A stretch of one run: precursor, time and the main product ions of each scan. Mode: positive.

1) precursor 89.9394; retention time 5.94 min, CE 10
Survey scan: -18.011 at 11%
S, above 30% of base peak: 65.149	67.495

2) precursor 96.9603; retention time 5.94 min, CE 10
S, above 30% of base peak: 55.815	72.959	78.322	86.967

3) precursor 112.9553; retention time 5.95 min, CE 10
S, above 30% of base peak: 67.912	74.098

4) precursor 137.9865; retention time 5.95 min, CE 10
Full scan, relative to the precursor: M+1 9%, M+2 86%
S, above 30% of base peak: 74.002	96.960	98.961

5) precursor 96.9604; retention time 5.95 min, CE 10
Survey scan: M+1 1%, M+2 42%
S, above 30% of base peak: 70.338
M, 5-30%: 74.699	75.407	94.353

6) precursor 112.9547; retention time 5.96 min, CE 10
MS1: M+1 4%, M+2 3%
S, above 30% of base peak: 58.978	65.984	75.775	80.558	90.492	103.584

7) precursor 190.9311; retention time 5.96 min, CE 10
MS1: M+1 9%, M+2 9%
S, above 30% of base peak: 139.115
M, 5-30%: 75.027	76.960	132.072

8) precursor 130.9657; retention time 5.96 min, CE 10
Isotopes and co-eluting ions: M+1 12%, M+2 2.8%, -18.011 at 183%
S, above 30% of base peak: 51.262	53.147	67.713	72.617	104.755	117.297	118.149

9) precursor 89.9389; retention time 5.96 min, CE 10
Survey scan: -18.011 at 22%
S, above 30% of base peak: 65.098	71.172	86.438

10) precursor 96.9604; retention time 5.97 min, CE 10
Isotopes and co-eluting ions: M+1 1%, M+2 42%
S, above 30% of base peak: 51.273	87.929

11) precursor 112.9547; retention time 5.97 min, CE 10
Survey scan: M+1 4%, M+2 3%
S, above 30% of base peak: 53.306	69.104	75.857

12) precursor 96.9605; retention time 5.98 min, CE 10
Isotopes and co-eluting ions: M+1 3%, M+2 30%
S, above 30% of base peak: 51.664	53.325	65.015	65.555	93.885	95.021

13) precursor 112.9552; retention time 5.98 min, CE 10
S, above 30% of base peak: 56.354	66.484	73.623	76.012	77.418	78.506	79.506	92.206	110.515

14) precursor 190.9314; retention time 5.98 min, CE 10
S, above 30% of base peak: 76.650	95.334	107.397	157.516

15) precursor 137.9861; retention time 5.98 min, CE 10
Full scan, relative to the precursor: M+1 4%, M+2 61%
S, above 30% of base peak: 50.939	70.296	73.759	80.451	82.583	86.260	95.081	98.696

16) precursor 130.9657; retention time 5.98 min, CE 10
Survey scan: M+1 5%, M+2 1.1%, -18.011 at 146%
S, above 30% of base peak: 55.232	74.938	75.550	77.618	102.156	120.589

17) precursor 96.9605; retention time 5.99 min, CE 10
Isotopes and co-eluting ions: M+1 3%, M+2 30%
S, above 30% of base peak: 53.493	57.050	68.473	78.654	80.121

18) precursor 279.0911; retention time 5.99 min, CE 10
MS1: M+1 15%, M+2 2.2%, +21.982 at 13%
S, above 30% of base peak: 154.075	180.923	201.045	201.053	279.087	279.094
M, 5-30%: 84.959	87.044	111.843	200.924	202.050	213.886	234.161

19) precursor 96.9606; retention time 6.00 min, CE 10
S, above 30% of base peak: 51.055	51.977
M, 5-30%: 52.006	89.065

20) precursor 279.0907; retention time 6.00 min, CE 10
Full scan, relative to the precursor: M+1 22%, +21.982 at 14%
S, above 30% of base peak: 113.918	173.052	201.047	279.092
M, 5-30%: 98.102	103.057	105.854	113.976	122.996	199.862	201.039	212.884	235.060	259.129

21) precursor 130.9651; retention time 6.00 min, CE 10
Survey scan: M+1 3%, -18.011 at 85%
S, above 30% of base peak: 105.565
M, 5-30%: 52.159	70.779	82.377	91.926	104.644	111.955	112.744	114.089

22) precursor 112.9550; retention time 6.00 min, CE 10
S, above 30% of base peak: 50.912	55.473	74.326	86.199	90.626	95.308	106.322

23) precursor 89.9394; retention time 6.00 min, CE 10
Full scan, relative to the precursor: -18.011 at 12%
S, above 30% of base peak: 55.658
W, below 5%: 55.688

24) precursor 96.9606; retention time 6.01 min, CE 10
S, above 30% of base peak: 53.885	68.356	69.674	71.501	71.766	77.320	80.052	90.777

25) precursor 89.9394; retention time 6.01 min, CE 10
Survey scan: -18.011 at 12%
S, above 30% of base peak: 58.746	61.019	70.243	70.898	73.521

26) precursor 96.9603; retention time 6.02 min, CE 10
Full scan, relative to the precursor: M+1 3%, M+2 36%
S, above 30% of base peak: 69.665	75.778	87.426
M, 5-30%: 51.196	57.067	59.886	61.119	68.913	76.467

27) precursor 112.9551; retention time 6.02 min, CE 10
S, above 30% of base peak: 79.352
M, 5-30%: 68.286	77.460	81.847	83.378	88.820

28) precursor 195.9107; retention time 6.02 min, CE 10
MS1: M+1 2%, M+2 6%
S, above 30% of base peak: 61.044	62.913	72.936	73.950	114.095	158.957	164.132	174.201

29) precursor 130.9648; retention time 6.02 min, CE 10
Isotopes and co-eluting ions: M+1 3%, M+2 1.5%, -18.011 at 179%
S, above 30% of base peak: 83.779	85.141	107.010	108.401

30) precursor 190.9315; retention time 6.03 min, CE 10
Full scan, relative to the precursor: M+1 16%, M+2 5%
S, above 30% of base peak: 63.924	79.052	83.941	121.890	165.201	171.947

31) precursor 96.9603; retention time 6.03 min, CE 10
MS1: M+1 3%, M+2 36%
S, above 30% of base peak: 55.125	61.209	76.878

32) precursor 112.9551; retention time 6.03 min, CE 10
S, above 30% of base peak: 63.375	69.033

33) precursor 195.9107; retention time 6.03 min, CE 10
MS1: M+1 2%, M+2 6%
S, above 30% of base peak: 87.124	113.964	115.959	117.935	156.903

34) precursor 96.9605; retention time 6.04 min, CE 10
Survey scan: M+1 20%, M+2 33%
S, above 30% of base peak: 56.915	58.914	62.003	71.082

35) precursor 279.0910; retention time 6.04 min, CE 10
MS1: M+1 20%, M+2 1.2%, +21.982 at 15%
S, above 30% of base peak: 135.910	201.045	241.945	279.089
M, 5-30%: 89.116	94.050	95.002	106.077	122.999	133.911	171.863	172.863	173.047	184.040	237.302

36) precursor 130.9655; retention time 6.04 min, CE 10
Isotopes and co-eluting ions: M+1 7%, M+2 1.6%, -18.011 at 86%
S, above 30% of base peak: 51.433	57.647	67.321	68.253	69.913	78.421	84.834	85.270	86.299	87.561	93.786	95.740	104.086	108.716	114.238

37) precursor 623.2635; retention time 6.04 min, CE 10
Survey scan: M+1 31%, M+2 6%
S, above 30% of base peak: 623.260
M, 5-30%: 88.053	103.093	121.886	188.997	198.235	248.022	259.950	261.052	376.134	379.143	394.153	404.103	429.394	430.917	508.250	537.261	549.260	550.261	556.190	579.275	607.828

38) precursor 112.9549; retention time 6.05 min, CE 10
S, above 30% of base peak: 92.442
W, below 5%: 92.481

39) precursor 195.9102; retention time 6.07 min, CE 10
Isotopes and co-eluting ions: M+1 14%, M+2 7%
S, above 30% of base peak: 63.342	110.213	116.058	148.672

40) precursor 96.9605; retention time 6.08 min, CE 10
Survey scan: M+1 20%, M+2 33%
S, above 30% of base peak: 66.486	70.874	74.735	77.794	85.331

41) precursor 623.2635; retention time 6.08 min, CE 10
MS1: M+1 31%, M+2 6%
S, above 30% of base peak: 623.261
M, 5-30%: 82.002	95.065	165.973	289.077	316.794	323.693	374.746	375.156	424.476	603.661

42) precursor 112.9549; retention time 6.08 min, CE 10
S, above 30% of base peak: 50.137	59.635	81.171	85.992	93.444	96.846	102.526	102.772	104.432

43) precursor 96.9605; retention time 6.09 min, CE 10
S, above 30% of base peak: 69.091	77.957	78.079	91.116

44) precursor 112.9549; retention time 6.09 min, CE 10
S, above 30% of base peak: 50.959	69.027	76.914	77.277	95.671

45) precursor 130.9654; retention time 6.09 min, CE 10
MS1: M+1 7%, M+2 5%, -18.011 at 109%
S, above 30% of base peak: 58.554	79.430	80.719	85.894	87.445	91.269	115.391	118.441	118.546	118.948

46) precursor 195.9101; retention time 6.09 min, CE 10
S, above 30% of base peak: 142.998
M, 5-30%: 71.940	96.963	155.962	171.046	176.937	191.075

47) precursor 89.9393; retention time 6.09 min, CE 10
S, above 30% of base peak: 51.025	59.140	67.147	75.299

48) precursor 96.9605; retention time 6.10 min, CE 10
S, above 30% of base peak: 77.650	88.033
M, 5-30%: 57.455	59.688	60.757	62.265	70.059	70.068	80.695	91.365	92.222

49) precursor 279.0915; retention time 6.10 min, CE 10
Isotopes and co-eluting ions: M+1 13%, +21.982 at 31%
S, above 30% of base peak: 70.959	151.903	159.008	171.041	237.009	279.091
M, 5-30%: 51.905	115.972	120.082	134.122	159.950	194.227

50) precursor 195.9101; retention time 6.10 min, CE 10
S, above 30% of base peak: 72.937	74.097	96.960	100.861	100.943	105.959	132.973	134.114	135.139	144.182	167.950	179.201	192.865

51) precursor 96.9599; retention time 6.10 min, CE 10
S, above 30% of base peak: 56.499	60.231	71.952	76.454	81.563	82.829	83.681	84.961	94.436

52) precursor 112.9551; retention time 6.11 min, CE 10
S, above 30% of base peak: 63.641	66.274	67.034	69.320	74.243	84.545	98.413	107.136	109.660

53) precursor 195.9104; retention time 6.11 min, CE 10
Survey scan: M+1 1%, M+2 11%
S, above 30% of base peak: 72.937	72.988
M, 5-30%: 91.035	109.882	121.155	155.054	170.128

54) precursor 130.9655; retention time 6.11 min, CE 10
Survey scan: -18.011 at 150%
S, above 30% of base peak: 50.245	67.565	69.226	74.971	104.038	107.665	115.965	116.600

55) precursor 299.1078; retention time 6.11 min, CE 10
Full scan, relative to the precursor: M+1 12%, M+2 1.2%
S, above 30% of base peak: 63.964	87.898	92.884	98.968	133.826	139.895	176.850	215.820	217.123	251.874	254.196	299.109

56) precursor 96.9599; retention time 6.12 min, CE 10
S, above 30% of base peak: 50.529	53.598	56.467	60.070	76.849	87.309	90.969

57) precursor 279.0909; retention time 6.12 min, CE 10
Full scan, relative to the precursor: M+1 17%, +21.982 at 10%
S, above 30% of base peak: 174.982	195.906	201.042	241.070	279.090
M, 5-30%: 52.979	67.981	79.885	110.950	118.919	133.909	151.922	172.866	190.894	237.026	243.724	256.986	274.738

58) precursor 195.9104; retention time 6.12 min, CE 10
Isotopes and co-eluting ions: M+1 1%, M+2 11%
S, above 30% of base peak: 55.302	61.643	66.483	69.616	70.806	152.034	189.526

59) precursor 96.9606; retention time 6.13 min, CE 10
S, above 30% of base peak: 73.914
M, 5-30%: 51.271	69.390
W, below 5%: 53.823	61.781	66.292	73.949	75.093	77.508	77.519	80.701	92.521

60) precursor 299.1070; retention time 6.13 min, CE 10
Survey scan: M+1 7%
S, above 30% of base peak: 243.775
M, 5-30%: 75.932	100.920	128.871	137.020	149.908	158.167	172.857	184.019	196.016	202.031	209.092	257.040	261.113	266.072	299.105
W, below 5%: 141.107	205.904	243.842	266.839

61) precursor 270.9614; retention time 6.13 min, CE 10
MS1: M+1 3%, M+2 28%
S, above 30% of base peak: 80.974	81.109	109.983	118.946	144.979	206.970	208.970	211.108
M, 5-30%: 120.949	146.978	219.797	256.179	265.796	270.958

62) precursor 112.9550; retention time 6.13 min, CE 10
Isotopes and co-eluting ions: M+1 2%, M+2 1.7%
S, above 30% of base peak: 60.835	62.987	71.636	92.077	93.565	104.934	106.480

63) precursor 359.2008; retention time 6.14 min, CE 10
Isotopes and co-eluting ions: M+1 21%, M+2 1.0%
S, above 30% of base peak: 253.827	305.747	313.195	359.204
M, 5-30%: 72.922	74.987	172.862	191.042	198.899	340.849

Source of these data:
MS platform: Waters SYNAPT G2-S
